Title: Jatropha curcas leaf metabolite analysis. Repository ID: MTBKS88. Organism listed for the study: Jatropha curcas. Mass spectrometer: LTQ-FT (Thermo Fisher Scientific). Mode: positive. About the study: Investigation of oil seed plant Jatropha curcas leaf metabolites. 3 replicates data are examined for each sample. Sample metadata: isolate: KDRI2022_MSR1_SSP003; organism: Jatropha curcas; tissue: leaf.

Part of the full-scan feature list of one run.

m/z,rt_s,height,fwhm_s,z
379.039,851,1.7e4,40,-
304.634,851,6.7e3,28,-
818.413,851,3.3e3,33,-
405.447,851,2.9e3,9,-
305.135,858,4.4e3,16,-
304.641,860,7.5e3,35,-
405.208,860,5.0e3,47,-
405.196,860,3.9e3,113,-
551.352,860,3.2e3,45,-
249.207,861,5.3e3,14,-
311.996,865,9.3e3,12,-
405.459,865,3.8e3,57,-
208.039,866,4.0e3,14,-
821.391,866,2.9e3,23,-
271.185,866,2.9e3,16,-
381.036,872,6.0e3,11,-
553.596,873,1.0e4,90,-
249.207,873,5.3e3,21,-
431.085,875,6.1e3,5,-
405.208,875,3.7e3,9,2
365.162,875,3.1e3,12,-
437.103,877,1.1e4,7,-
431.086,879,1.8e4,7,1
369.106,879,1.7e4,9,1
715.243,879,1.5e4,7,1
364.151,879,1.3e4,9,-
369.112,879,1.1e4,9,-
311.996,879,8.5e3,12,-
499.074,879,6.8e3,9,-
491.336,879,6.2e3,40,1
304.634,879,6.1e3,35,-
311.001,879,5.2e3,24,-
977.391,879,4.6e3,7,-
505.091,879,3.7e3,7,-
567.062,879,3.7e3,11,-
541.282,879,3.7e3,74,-
364.158,880,9.8e3,12,-
304.641,880,8.1e3,23,2
234.071,880,7.3e3,7,-
415.198,880,3.6e3,12,-
405.459,880,3.6e3,17,-
234.069,880,2.8e3,7,-
271.188,882,1.3e4,14,1
405.208,882,4.5e3,22,2
266.233,882,3.4e3,18,-
405.447,882,3.3e3,43,-
324.207,886,2.9e3,23,-
379.039,887,1.4e4,14,-
540.947,887,8.1e3,79,-
309.004,887,4.8e3,17,-
608.267,887,4.1e3,55,-
236.184,893,9.9e3,43,-
208.039,893,5.6e3,42,-
305.136,893,4.6e3,43,-
470.357,896,5.5e3,19,-
271.188,898,1.2e4,24,-
405.459,898,4.6e3,12,-
405.208,898,4.6e3,15,-
405.196,899,3.4e3,29,-
379.039,908,1.5e4,17,-
382.029,908,4.3e3,67,-
311.001,911,4.1e3,17,-
249.206,913,5.3e3,10,-
309.004,915,4.4e3,12,-
570.827,916,5.0e3,8,-
311.001,920,4.2e3,26,-
379.039,921,1.5e4,17,-
405.208,921,4.3e3,18,2
540.613,923,7.7e3,84,-
304.641,923,7.6e3,12,-
309.004,925,5.0e3,22,-
818.915,925,3.8e3,8,-
405.447,925,3.0e3,7,-
266.233,930,4.1e3,25,-
415.198,932,3.2e3,27,-
304.641,933,7.2e3,19,-
304.634,933,6.5e3,7,-
236.185,935,8.4e3,7,-
208.039,935,4.2e3,10,-
405.459,935,4.1e3,34,-
405.447,935,3.5e3,19,-
309.991,938,8.0e3,186,-
304.634,938,5.8e3,22,-
405.208,938,4.8e3,15,-
305.136,938,4.7e3,55,-
821.893,938,3.4e3,56,-
391.284,938,2.6e3,19,-
540.613,940,7.9e3,19,-
832.397,940,3.4e3,10,-
309.004,942,4.0e3,17,-
311.995,943,9.8e3,8,-
391.284,943,2.7e3,31,-
311.995,952,1.1e4,12,-
415.198,955,3.8e3,15,-
236.184,957,1.0e4,32,-
304.641,957,8.2e3,36,-
249.206,957,7.2e3,36,-
236.180,957,4.5e3,12,-
266.233,957,3.8e3,15,-
541.281,957,3.1e3,15,-
213.018,957,3.0e3,21,-
812.977,957,2.6e3,15,-
309.004,962,5.3e3,19,-
379.039,969,1.6e4,26,1
382.029,969,4.1e3,23,-
405.208,973,5.3e3,28,-
470.357,973,5.2e3,36,-
829.390,973,2.9e3,26,-
553.930,974,5.6e3,34,-
311.001,974,4.6e3,44,-
405.459,974,4.3e3,18,-
296.971,978,2.8e3,34,-
379.039,979,1.5e4,12,-
540.947,979,7.3e3,26,3
266.233,979,4.3e3,10,-
413.266,979,2.7e3,22,-
271.189,981,1.2e4,12,-
309.004,981,4.6e3,12,-
303.116,981,2.9e3,8,-
305.145,981,2.9e3,13,-
303.119,983,1.9e4,10,1
236.184,983,9.8e3,34,-
303.112,983,4.9e3,10,-
405.208,984,4.3e3,8,2
612.290,984,2.9e3,38,-
377.042,986,2.0e4,8,-
266.233,991,3.6e3,15,-
307.994,993,1.4e4,273,-
235.183,993,1.1e4,8,-
304.641,993,9.7e3,34,-
309.991,993,9.1e3,43,-
304.634,993,7.5e3,44,-
381.036,993,6.3e3,20,-
305.136,993,5.5e3,39,-
309.004,993,5.3e3,10,-
811.904,993,5.2e3,25,-
249.206,993,5.2e3,7,-
405.459,993,5.1e3,28,-
470.357,993,4.9e3,12,-
405.208,993,4.9e3,30,-
382.029,993,4.7e3,10,-
405.196,993,4.7e3,86,-
1124.649,993,4.4e3,76,-
821.391,993,3.9e3,8,-
822.910,993,2.9e3,33,-
213.018,996,2.8e3,20,-
271.188,1001,1.4e4,56,-
309.004,1001,4.8e3,13,-
382.029,1001,3.8e3,12,-
470.357,1003,3.8e3,12,-
832.398,1008,3.1e3,7,-
381.036,1009,7.4e3,7,-
208.040,1009,5.5e3,12,-
553.928,1009,2.8e3,8,-
540.612,1011,9.3e3,17,3
867.214,1011,7.5e3,10,1
271.183,1011,3.0e3,8,-
304.634,1013,6.5e3,8,-
391.284,1013,3.0e3,12,-
359.755,1013,2.9e3,75,-
311.001,1015,6.2e3,15,-
405.196,1015,4.5e3,10,-
266.233,1015,4.5e3,18,-
379.035,1015,3.0e3,25,-
296.971,1015,2.8e3,57,-
612.290,1015,2.7e3,14,-
379.039,1016,2.0e4,35,-
469.354,1016,1.8e4,19,1
249.206,1016,7.0e3,23,-
305.142,1016,5.7e3,32,-
541.281,1016,4.2e3,12,-
405.447,1016,3.9e3,30,-
272.191,1016,2.8e3,25,-
235.183,1018,8.5e3,7,-
208.039,1018,5.8e3,39,-
405.208,1018,5.8e3,22,2
405.459,1018,4.8e3,14,-
415.449,1018,3.4e3,38,-
413.266,1018,3.3e3,19,-
324.207,1018,3.1e3,15,-
641.271,1018,2.7e3,10,-
391.285,1018,2.7e3,10,-
236.184,1026,8.7e3,10,-
415.198,1026,3.7e3,13,-
821.391,1026,3.1e3,35,-
757.198,1030,6.6e3,10,-
470.357,1030,5.2e3,12,-
818.914,1030,3.1e3,22,-
1146.754,1030,2.8e3,34,-
379.039,1031,2.0e4,22,-
271.188,1031,1.6e4,22,-
304.641,1031,8.7e3,20,-
382.029,1031,5.2e3,7,-
570.827,1031,4.8e3,17,-
305.136,1031,4.8e3,29,-
236.185,1036,8.9e3,8,-
311.995,1038,1.6e4,54,-
304.641,1038,9.1e3,40,-
309.004,1038,5.9e3,10,-
405.208,1038,5.4e3,39,2
